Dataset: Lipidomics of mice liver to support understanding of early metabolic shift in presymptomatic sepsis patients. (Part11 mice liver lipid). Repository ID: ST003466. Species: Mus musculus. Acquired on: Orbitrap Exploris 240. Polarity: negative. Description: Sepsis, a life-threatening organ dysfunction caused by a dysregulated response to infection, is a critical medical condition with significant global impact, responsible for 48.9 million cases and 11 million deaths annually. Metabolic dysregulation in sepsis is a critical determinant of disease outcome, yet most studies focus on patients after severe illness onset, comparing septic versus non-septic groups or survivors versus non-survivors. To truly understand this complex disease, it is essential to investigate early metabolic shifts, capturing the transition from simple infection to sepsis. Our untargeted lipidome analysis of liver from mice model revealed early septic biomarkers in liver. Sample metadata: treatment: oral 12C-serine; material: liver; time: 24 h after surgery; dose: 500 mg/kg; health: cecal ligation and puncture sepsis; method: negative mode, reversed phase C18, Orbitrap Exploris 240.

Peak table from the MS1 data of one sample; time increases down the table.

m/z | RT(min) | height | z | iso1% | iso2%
632.181 | 3.14 | 2.0e5 | 1 | 39 | -
203.087 | 3.14 | 1.9e5 | - | - | -
519.186 | 3.14 | 1.8e5 | - | - | -
791.583 | 3.14 | 1.8e5 | - | - | -
671.215 | 3.14 | 1.7e5 | - | - | -
265.148 | 3.14 | 1.7e5 | - | - | -
457.297 | 3.14 | 1.7e5 | 1 | 26 | -
403.306 | 3.14 | 1.7e5 | - | - | -
857.461 | 3.14 | 1.6e5 | 1 | 62 | 109
843.488 | 3.14 | 1.5e5 | - | - | -
1005.501 | 3.14 | 1.5e5 | 1 | 36 | -
677.138 | 3.14 | 1.3e5 | - | - | -
491.359 | 3.14 | 1.3e5 | 1 | 42 | -
293.179 | 3.14 | 1.2e5 | - | - | -
305.216 | 3.14 | 1.2e5 | - | - | -
759.539 | 3.14 | 1.2e5 | 1 | 60 | -
517.186 | 3.14 | 1.1e5 | - | - | -
638.198 | 3.14 | 1.1e5 | - | - | -
309.174 | 3.14 | 1.0e5 | - | - | -
516.186 | 3.14 | 9.8e4 | - | - | -
446.906 | 3.14 | 9.8e4 | - | - | -
203.074 | 3.14 | 9.4e4 | - | - | -
513.187 | 3.14 | 9.3e4 | - | - | -
281.249 | 3.14 | 8.8e4 | - | - | -
859.571 | 3.14 | 8.4e4 | - | - | -
576.802 | 3.14 | 8.0e4 | - | - | -
532.182 | 3.14 | 7.8e4 | - | - | -
424.911 | 3.14 | 7.7e4 | - | - | -
290.934 | 3.14 | 7.6e4 | - | - | -
609.152 | 3.14 | 7.5e4 | - | - | -
665.426 | 3.14 | 7.3e4 | - | - | -
518.186 | 3.14 | 7.1e4 | - | - | -
739.108 | 3.14 | 6.7e4 | - | - | -
328.880 | 3.14 | 6.6e4 | - | - | -
337.205 | 3.14 | 6.5e4 | - | - | -
353.200 | 3.14 | 6.4e4 | - | - | -
503.192 | 3.14 | 6.2e4 | - | - | -
212.929 | 3.14 | 5.9e4 | - | - | -
575.233 | 3.14 | 5.7e4 | - | - | -
456.301 | 3.14 | 5.6e4 | - | - | -
513.262 | 3.14 | 5.5e4 | - | - | -
514.224 | 3.14 | 5.4e4 | - | - | -
677.232 | 3.14 | 5.3e4 | - | - | -
528.187 | 3.14 | 5.1e4 | - | - | -
381.173 | 3.15 | 2.5e5 | - | - | -
378.918 | 3.15 | 2.4e5 | - | - | -
570.210 | 3.15 | 2.2e5 | 1 | 27 | -
255.233 | 3.15 | 1.5e5 | - | - | -
576.863 | 3.15 | 1.4e5 | - | - | -
861.458 | 3.15 | 1.4e5 | 1 | 50 | 45
316.887 | 3.15 | 1.3e5 | - | - | -
343.994 | 3.15 | 1.3e5 | - | - | -
535.181 | 3.15 | 1.2e5 | - | - | -
487.322 | 3.15 | 1.0e5 | 1 | 44 | -
421.296 | 3.15 | 1.0e5 | - | - | -
456.862 | 3.15 | 9.3e4 | - | - | -
201.071 | 3.15 | 9.2e4 | - | - | -
533.182 | 3.15 | 8.8e4 | 1 | 54 | -
655.397 | 3.15 | 8.6e4 | - | - | -
531.185 | 3.15 | 7.8e4 | - | - | -
344.135 | 3.15 | 7.7e4 | - | - | -
443.223 | 3.15 | 7.6e4 | - | - | -
458.861 | 3.15 | 7.2e4 | - | - | -
612.315 | 3.15 | 7.2e4 | - | - | -
440.223 | 3.15 | 6.8e4 | - | - | -
811.570 | 3.15 | 6.4e4 | - | - | -
384.875 | 3.15 | 6.3e4 | - | - | -
394.892 | 3.15 | 6.0e4 | - | - | -
666.425 | 3.15 | 5.9e4 | - | - | -
592.837 | 3.15 | 5.7e4 | - | - | -
521.188 | 3.15 | 5.6e4 | - | - | -
560.182 | 3.15 | 5.5e4 | - | - | -
254.917 | 3.15 | 5.4e4 | - | - | -
452.862 | 3.15 | 5.0e4 | - | - | -
508.876 | 3.16 | 2.3e5 | - | - | -
768.155 | 3.16 | 7.8e4 | - | - | -
410.176 | 3.16 | 7.5e4 | - | - | -
406.309 | 3.16 | 6.6e4 | - | - | -
514.893 | 3.16 | 6.3e4 | - | - | -
582.820 | 3.16 | 5.6e4 | - | - | -
525.187 | 3.16 | 5.3e4 | - | - | -
531.228 | 3.16 | 5.3e4 | - | - | -
485.166 | 3.17 | 2.0e5 | - | - | -
486.159 | 3.17 | 1.3e5 | - | - | -
246.852 | 3.17 | 5.3e4 | - | - | -
522.136 | 3.18 | 2.1e5 | 1 | 21 | -
545.272 | 3.18 | 1.6e5 | 1 | 32 | -
248.849 | 3.18 | 5.5e4 | - | - | -
506.175 | 3.18 | 5.2e4 | - | - | -
541.149 | 3.19 | 1.2e5 | 1 | 30 | 99
365.884 | 3.21 | 6.6e4 | - | - | -
512.166 | 3.21 | 5.5e4 | - | - | -
445.084 | 3.25 | 2.0e5 | 1 | 48 | 29
460.875 | 3.25 | 5.5e4 | - | - | -
670.028 | 3.26 | 1.0e5 | 1 | 49 | 62
736.518 | 3.27 | 1.8e5 | 1 | 44 | 17
762.534 | 3.29 | 6.3e4 | 1 | 37 | -
535.289 | 3.29 | 6.0e4 | - | - | -
254.957 | 3.32 | 1.3e5 | - | - | -
416.074 | 3.32 | 6.3e4 | - | - | -
384.161 | 3.33 | 5.7e4 | - | - | -
725.124 | 3.45 | 5.3e4 | 1 | 69 | -
727.101 | 3.46 | 5.3e4 | 1 | 57 | 46
815.486 | 3.49 | 8.7e4 | 1 | 54 | -
225.798 | 3.70 | 8.3e4 | - | - | -
834.550 | 3.72 | 1.3e5 | 1 | 47 | -
232.915 | 3.73 | 8.1e4 | - | - | -
538.411 | 3.73 | 7.4e4 | 1 | 46 | -
933.489 | 3.73 | 6.0e4 | 1 | 51 | -
729.177 | 3.74 | 2.6e5 | 1 | 64 | 52
313.078 | 3.74 | 1.8e5 | 1 | 24 | 14
239.060 | 3.74 | 1.6e5 | - | - | -
719.149 | 3.74 | 1.5e5 | 1 | 59 | 83
867.127 | 3.74 | 1.0e5 | 1 | 44 | 53
831.043 | 3.74 | 9.7e4 | 1 | 70 | 78
849.123 | 3.74 | 9.2e4 | 1 | 80 | 38
828.095 | 3.74 | 7.3e4 | 1 | 75 | 53
387.097 | 3.74 | 6.8e4 | - | - | -
818.555 | 3.74 | 6.4e4 | - | - | -
812.118 | 3.74 | 6.4e4 | 1 | 83 | 67
868.048 | 3.74 | 5.8e4 | - | - | -
771.145 | 3.74 | 5.2e4 | - | - | -
590.446 | 3.75 | 1.3e5 | 1 | 36 | -
846.011 | 3.75 | 8.2e4 | 1 | 59 | 47
844.014 | 3.75 | 6.5e4 | 1 | 73 | -
870.046 | 3.75 | 5.0e4 | - | - | -
725.121 | 3.76 | 1.0e5 | 1 | 54 | 41
259.934 | 3.77 | 6.6e4 | - | - | -
578.141 | 3.78 | 1.5e5 | 1 | 39 | 47
767.486 | 3.78 | 1.3e5 | 1 | 51 | -
443.247 | 3.78 | 1.3e5 | 1 | 46 | -
568.112 | 3.78 | 1.1e5 | 1 | 38 | 74
791.486 | 3.82 | 8.6e4 | 1 | 44 | -
841.502 | 3.91 | 1.8e5 | 1 | 43 | -
212.911 | 3.95 | 1.1e5 | - | - | -
352.854 | 3.95 | 9.6e4 | - | - | -
303.939 | 3.95 | 8.0e4 | - | - | -
225.799 | 3.95 | 7.4e4 | - | - | -
218.817 | 3.95 | 5.8e4 | - | - | -
879.502 | 3.96 | 6.5e4 | 1 | 47 | -
560.435 | 3.97 | 9.9e4 | 1 | 52 | -
602.446 | 3.98 | 8.7e4 | 1 | 52 | -
300.902 | 3.99 | 7.1e4 | - | - | -
867.517 | 3.99 | 5.2e4 | - | - | -
495.221 | 4.00 | 2.1e5 | 1 | 31 | -
445.239 | 4.00 | 1.1e5 | 1 | 22 | -
448.099 | 4.00 | 1.1e5 | - | - | -
454.134 | 4.00 | 9.6e4 | 1 | 27 | 68
221.889 | 4.00 | 7.7e4 | - | - | -
412.192 | 4.01 | 2.2e5 | 1 | 33 | -
402.163 | 4.01 | 1.5e5 | 1 | 33 | 46
425.170 | 4.01 | 8.7e4 | 1 | 35 | -
219.892 | 4.01 | 8.3e4 | - | - | -
537.267 | 4.01 | 6.5e4 | 1 | 29 | -
428.187 | 4.01 | 6.3e4 | - | - | -
731.507 | 4.01 | 6.3e4 | - | - | -
491.359 | 4.01 | 6.0e4 | - | - | -
504.116 | 4.02 | 6.4e4 | - | - | -
947.460 | 4.02 | 6.4e4 | 1 | 63 | -
595.101 | 4.02 | 5.0e4 | - | - | -
885.489 | 4.05 | 1.2e5 | 1 | 68 | -
225.798 | 4.05 | 8.4e4 | - | - | -
227.796 | 4.05 | 6.4e4 | - | - | -
239.903 | 4.05 | 5.2e4 | - | - | -
200.859 | 4.05 | 5.1e4 | - | - | -
855.502 | 4.08 | 1.2e5 | 1 | 49 | -
546.174 | 4.09 | 7.6e4 | 1 | 30 | 98
510.197 | 4.10 | 9.3e4 | 1 | 37 | 51
764.550 | 4.11 | 2.6e5 | 1 | 47 | 15
739.157 | 4.15 | 5.2e4 | 1 | 76 | -
743.486 | 4.18 | 1.2e5 | 1 | 45 | -
604.461 | 4.23 | 1.6e5 | 1 | 36 | -
793.502 | 4.27 | 2.4e5 | 1 | 56 | 16
242.898 | 4.33 | 8.3e4 | - | - | -
616.461 | 4.33 | 7.9e4 | 1 | 36 | -
820.519 | 4.35 | 5.0e4 | - | - | -
819.518 | 4.36 | 6.0e4 | - | - | -
743.138 | 4.38 | 5.5e4 | 1 | 70 | 60
822.528 | 4.40 | 5.3e4 | 1 | 52 | -
899.460 | 4.41 | 5.9e4 | 1 | 48 | -
837.489 | 4.42 | 9.8e4 | 1 | 61 | -
855.502 | 4.43 | 9.0e4 | 1 | 42 | -
699.432 | 4.43 | 5.2e4 | 1 | 37 | -
755.096 | 4.44 | 1.7e5 | 1 | 65 | 46
346.177 | 4.48 | 1.0e5 | - | - | -
218.817 | 4.48 | 7.6e4 | - | - | -
235.926 | 4.49 | 2.4e5 | - | - | -
239.949 | 4.49 | 2.1e5 | - | - | -
217.866 | 4.49 | 2.1e5 | - | - | -
574.451 | 4.49 | 2.1e5 | 1 | 34 | -
200.859 | 4.49 | 2.0e5 | - | - | -
225.897 | 4.49 | 1.6e5 | - | - | -
352.854 | 4.49 | 1.5e5 | - | - | -
231.917 | 4.49 | 1.2e5 | - | - | -
225.798 | 4.49 | 1.2e5 | - | - | -
420.841 | 4.49 | 8.6e4 | - | - | -
227.795 | 4.49 | 8.5e4 | - | - | -
365.884 | 4.49 | 7.5e4 | - | - | -
241.946 | 4.49 | 7.3e4 | - | - | -
205.988 | 4.49 | 7.0e4 | - | - | -
201.802 | 4.49 | 5.7e4 | - | - | -
305.936 | 4.49 | 5.7e4 | - | - | -
227.894 | 4.49 | 5.3e4 | - | - | -
831.502 | 4.56 | 1.6e5 | 1 | 42 | -
822.529 | 4.57 | 7.1e4 | 1 | 70 | -
616.461 | 4.63 | 5.8e4 | - | - | -
618.477 | 4.65 | 2.2e5 | 1 | 40 | -
574.451 | 4.65 | 1.3e5 | 1 | 36 | -
855.502 | 4.66 | 1.3e5 | 1 | 58 | -
734.476 | 4.67 | 1.1e5 | 1 | 47 | -
872.544 | 4.73 | 2.0e5 | 1 | 50 | 18
888.049 | 4.73 | 5.9e4 | 1 | 57 | -
795.518 | 4.73 | 5.8e4 | 1 | 78 | -
795.165 | 4.74 | 8.8e4 | 1 | 63 | 48
660.709 | 4.74 | 8.7e4 | - | - | -
313.078 | 4.74 | 6.9e4 | - | - | -
803.196 | 4.75 | 2.7e5 | 1 | 67 | 68
892.084 | 4.75 | 2.4e5 | 1 | 81 | 83
215.868 | 4.75 | 2.3e5 | - | - | -
249.978 | 4.75 | 2.1e5 | - | - | -
235.926 | 4.75 | 2.0e5 | - | - | -
225.897 | 4.75 | 1.8e5 | - | - | -
217.866 | 4.75 | 1.7e5 | - | - | -
683.437 | 4.75 | 1.5e5 | 1 | 35 | -
239.949 | 4.75 | 1.4e5 | - | - | -
229.921 | 4.75 | 1.2e5 | - | - | -
209.834 | 4.75 | 1.2e5 | - | - | -
793.167 | 4.75 | 1.1e5 | - | - | -
794.168 | 4.75 | 1.0e5 | - | - | -
352.854 | 4.75 | 9.1e4 | - | - | -
905.062 | 4.75 | 9.0e4 | 1 | 54 | 71
201.071 | 4.75 | 8.7e4 | - | - | -
220.814 | 4.75 | 7.4e4 | - | - | -
902.112 | 4.75 | 7.4e4 | 1 | 75 | 75
920.029 | 4.75 | 6.3e4 | 1 | 82 | 74
941.147 | 4.75 | 5.6e4 | 1 | 70 | 65
230.843 | 4.75 | 5.6e4 | - | - | -
886.137 | 4.75 | 5.4e4 | 1 | 62 | -
361.889 | 4.75 | 5.1e4 | - | - | -
918.032 | 4.75 | 5.0e4 | - | - | -
223.028 | 4.76 | 1.4e5 | - | - | -
200.859 | 4.76 | 1.3e5 | - | - | -
225.799 | 4.76 | 6.1e4 | - | - | -
917.167 | 4.76 | 5.2e4 | 1 | 62 | -
205.988 | 4.76 | 5.0e4 | - | - | -
498.848 | 4.77 | 6.7e4 | - | - | -
618.477 | 4.80 | 2.6e5 | 1 | 42 | -
822.529 | 4.83 | 8.6e4 | - | - | -
699.432 | 4.83 | 5.4e4 | - | - | -
407.295 | 4.86 | 1.2e5 | 1 | 25 | -
743.486 | 4.90 | 8.7e4 | 1 | 42 | -
789.144 | 4.92 | 7.1e4 | 1 | 64 | 65
743.139 | 4.92 | 5.0e4 | - | - | -
671.099 | 4.93 | 5.1e4 | - | - | -
905.113 | 4.93 | 5.0e4 | 1 | 90 | -
566.443 | 4.99 | 5.6e4 | - | - | -
681.422 | 5.01 | 9.6e4 | 1 | 46 | -
922.559 | 5.01 | 8.3e4 | 1 | 72 | -
745.501 | 5.01 | 6.0e4 | - | - | -
628.805 | 5.03 | 5.8e4 | - | - | -
852.479 | 5.04 | 7.5e4 | 1 | 49 | -
916.531 | 5.07 | 5.8e4 | 1 | 63 | -
719.534 | 5.08 | 9.5e4 | 1 | 61 | -
850.550 | 5.08 | 7.8e4 | - | - | -
566.835 | 5.08 | 5.2e4 | - | - | -
368.889 | 5.09 | 7.3e4 | - | - | -
816.539 | 5.09 | 6.7e4 | 1 | 46 | -
821.533 | 5.11 | 6.2e4 | - | - | -
734.476 | 5.12 | 7.9e4 | - | - | -
735.480 | 5.12 | 6.0e4 | - | - | -
795.518 | 5.14 | 1.5e5 | 1 | 60 | 16
249.978 | 5.15 | 2.3e5 | - | - | -
695.130 | 5.15 | 1.6e5 | 1 | 65 | 42
200.859 | 5.15 | 1.5e5 | - | - | -
225.897 | 5.15 | 1.5e5 | - | - | -
239.949 | 5.15 | 1.4e5 | - | - | -
228.846 | 5.15 | 8.5e4 | - | - | -
352.854 | 5.15 | 7.5e4 | - | - | -
704.026 | 5.15 | 7.1e4 | - | - | -
225.799 | 5.15 | 6.6e4 | - | - | -
714.054 | 5.15 | 6.5e4 | - | - | -
706.023 | 5.15 | 6.5e4 | - | - | -
239.903 | 5.15 | 6.1e4 | - | - | -
822.529 | 5.16 | 2.2e5 | 1 | 51 | -
409.311 | 5.17 | 1.8e5 | 1 | 33 | -
837.489 | 5.18 | 6.0e4 | - | - | -
814.516 | 5.23 | 1.8e5 | 1 | 57 | 62
201.071 | 5.23 | 7.6e4 | - | - | -
944.481 | 5.23 | 5.9e4 | - | - | -
960.518 | 5.25 | 1.9e5 | 1 | 59 | 19
1022.490 | 5.25 | 1.9e5 | 1 | 65 | 22
882.503 | 5.25 | 1.2e5 | 1 | 46 | -
876.506 | 5.25 | 1.1e5 | 1 | 44 | -
342.051 | 5.25 | 7.1e4 | - | - | -
1012.463 | 5.25 | 6.1e4 | - | - | -
908.505 | 5.25 | 5.9e4 | - | - | -
909.516 | 5.25 | 5.9e4 | - | - | -
1084.460 | 5.25 | 5.4e4 | 1 | 63 | -
1090.478 | 5.26 | 1.0e5 | 1 | 71 | -
841.533 | 5.26 | 7.6e4 | - | - | -
1152.447 | 5.26 | 6.0e4 | - | - | -
1080.449 | 5.26 | 5.8e4 | - | - | -
950.496 | 5.26 | 5.5e4 | - | - | -
681.422 | 5.27 | 2.5e5 | 1 | 36 | -
858.132 | 5.27 | 1.0e5 | - | - | -
274.960 | 5.27 | 9.8e4 | - | - | -
671.393 | 5.27 | 9.6e4 | 1 | 38 | 33
749.409 | 5.27 | 8.1e4 | 1 | 59 | -
976.492 | 5.27 | 5.8e4 | - | - | -
249.978 | 5.28 | 2.5e5 | - | - | -
235.926 | 5.28 | 2.5e5 | - | - | -
239.949 | 5.28 | 2.1e5 | - | - | -
225.897 | 5.28 | 1.6e5 | - | - | -
229.920 | 5.28 | 1.6e5 | - | - | -
857.132 | 5.28 | 1.1e5 | - | - | -
698.412 | 5.28 | 8.4e4 | 1 | 52 | -
859.110 | 5.28 | 8.3e4 | 1 | 73 | 92
241.946 | 5.28 | 7.0e4 | - | - | -
205.988 | 5.28 | 5.4e4 | - | - | -
588.466 | 5.29 | 2.0e5 | 1 | 30 | -
710.476 | 5.29 | 1.7e5 | - | - | -
779.115 | 5.29 | 1.1e5 | 1 | 69 | 85
806.134 | 5.29 | 8.1e4 | 1 | 61 | 74
297.869 | 5.29 | 7.9e4 | - | - | -
255.822 | 5.31 | 1.6e5 | - | - | -
745.550 | 5.31 | 1.5e5 | 1 | 42 | -
922.467 | 5.31 | 6.5e4 | - | - | -
616.224 | 5.31 | 5.3e4 | - | - | -
711.479 | 5.32 | 7.1e4 | - | - | -
299.866 | 5.32 | 6.7e4 | - | - | -
904.464 | 5.32 | 6.6e4 | - | - | -
926.445 | 5.32 | 6.0e4 | - | - | -
864.454 | 5.32 | 5.4e4 | 1 | 64 | -
217.866 | 5.33 | 2.1e5 | - | - | -
896.467 | 5.33 | 1.4e5 | 1 | 57 | -
907.537 | 5.33 | 1.2e5 | 1 | 52 | -
839.508 | 5.33 | 9.8e4 | 1 | 72 | -
838.515 | 5.33 | 8.1e4 | - | - | -
979.506 | 5.33 | 7.6e4 | - | - | -
1020.407 | 5.33 | 6.3e4 | - | - | -
951.419 | 5.33 | 5.4e4 | - | - | -
1046.490 | 5.34 | 8.5e4 | 1 | 55 | -
874.477 | 5.34 | 7.0e4 | 1 | 62 | -
203.074 | 5.34 | 6.7e4 | - | - | -
218.817 | 5.34 | 6.3e4 | - | - | -
900.507 | 5.34 | 5.8e4 | - | - | -
300.003 | 5.34 | 5.2e4 | - | - | -
1088.394 | 5.34 | 5.2e4 | - | - | -
965.458 | 5.34 | 5.1e4 | - | - | -
916.531 | 5.35 | 2.7e5 | 1 | 61 | 14
890.449 | 5.35 | 2.3e5 | 1 | 57 | 14
958.437 | 5.35 | 1.5e5 | 1 | 54 | 29
984.518 | 5.35 | 9.0e4 | 1 | 56 | -
1026.426 | 5.35 | 7.8e4 | 1 | 57 | -
1028.511 | 5.35 | 6.4e4 | - | - | -
978.503 | 5.37 | 1.3e5 | - | - | -
966.546 | 5.37 | 6.8e4 | 1 | 74 | -
242.852 | 5.38 | 5.1e4 | - | - | -
813.174 | 5.41 | 7.6e4 | 1 | 63 | 44
778.503 | 5.41 | 6.5e4 | - | - | -
644.850 | 5.47 | 5.4e4 | - | - | -
214.783 | 5.49 | 5.6e4 | - | - | -
854.495 | 5.49 | 5.4e4 | - | - | -
278.828 | 5.49 | 5.3e4 | - | - | -
259.816 | 5.50 | 8.5e4 | - | - | -
1045.434 | 5.50 | 7.4e4 | 1 | 61 | 98
1009.466 | 5.50 | 7.0e4 | 1 | 97 | -
1117.435 | 5.50 | 5.9e4 | - | - | -
973.487 | 5.51 | 2.3e5 | 1 | 58 | 24
915.476 | 5.51 | 2.2e5 | 1 | 45 | 41
955.486 | 5.51 | 1.9e5 | 1 | 66 | -
977.463 | 5.51 | 1.6e5 | 1 | 53 | -
257.819 | 5.51 | 1.5e5 | - | - | -
1061.478 | 5.51 | 1.3e5 | 1 | 55 | -
942.492 | 5.51 | 1.2e5 | 1 | 55 | -
734.476 | 5.51 | 1.2e5 | 1 | 34 | -
203.082 | 5.51 | 1.1e5 | - | - | -
983.463 | 5.51 | 9.5e4 | 1 | 74 | -
999.446 | 5.51 | 8.9e4 | 1 | 46 | -
248.849 | 5.51 | 6.4e4 | - | - | -
1197.380 | 5.51 | 5.0e4 | - | - | -
798.528 | 5.52 | 2.0e5 | 1 | 40 | -
1123.449 | 5.52 | 1.6e5 | 1 | 65 | -
1071.431 | 5.52 | 1.4e5 | - | - | -
1139.418 | 5.52 | 1.3e5 | 1 | 72 | -
1191.434 | 5.52 | 1.2e5 | - | - | -
1207.403 | 5.52 | 1.1e5 | 1 | 61 | -
941.479 | 5.52 | 1.1e5 | - | - | -
710.476 | 5.52 | 1.0e5 | - | - | -
971.497 | 5.52 | 1.0e5 | 1 | 76 | -
1077.450 | 5.52 | 8.6e4 | - | - | -
945.492 | 5.52 | 8.3e4 | - | - | -
1061.415 | 5.52 | 7.3e4 | - | - | -
995.474 | 5.52 | 7.1e4 | 1 | 51 | -
223.839 | 5.52 | 6.7e4 | - | - | -
1154.376 | 5.52 | 5.3e4 | 1 | 70 | -
225.897 | 5.53 | 1.8e5 | - | - | -
231.918 | 5.53 | 1.4e5 | - | - | -
1002.438 | 5.53 | 1.3e5 | - | - | -
212.911 | 5.53 | 1.2e5 | - | - | -
